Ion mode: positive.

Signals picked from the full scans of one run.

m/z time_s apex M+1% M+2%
268.953 43 1.5e2 - -
224.995 43 1.5e2 - -
128.023 43 1.5e2 - -
183.969 43 1.2e2 - -
299.910 43 1.1e2 - -
444.836 43 9.1e1 - -
244.028 43 9.0e1 - -
214.921 43 7.6e1 - -
127.029 43 6.7e1 - -
412.923 43 6.0e1 - -
296.949 43 5.3e1 - -
386.923 43 5.2e1 - -
123.045 43 5.2e1 - -
613.877 43 5.1e1 - -
189.103 43 4.9e1 - -
556.867 43 4.8e1 - -
170.071 44 1.5e2 - -
112.973 44 1.1e2 - -
383.931 44 8.6e1 - -
131.042 44 7.7e1 - -
147.055 44 5.2e1 - -
244.875 44 5.0e1 - -
320.871 45 6.0e2 - -
488.791 46 2.5e2 - -
236.912 46 1.5e2 - -
274.880 47 2.8e2 - -
778.643 47 9.3e1 - -
862.607 47 8.3e1 - -
628.691 47 8.2e1 - -
380.771 47 3.3e2 - -
716.615 47 3.3e2 - -
442.804 47 2.2e2 - -
634.650 47 2.2e2 - -
800.574 47 2.0e2 - -
700.644 47 1.6e2 - -
616.679 47 1.4e2 - -
626.701 47 1.3e2 - -
294.849 47 1.2e2 - -
190.917 47 1.1e2 - -
870.566 47 1.0e2 - -
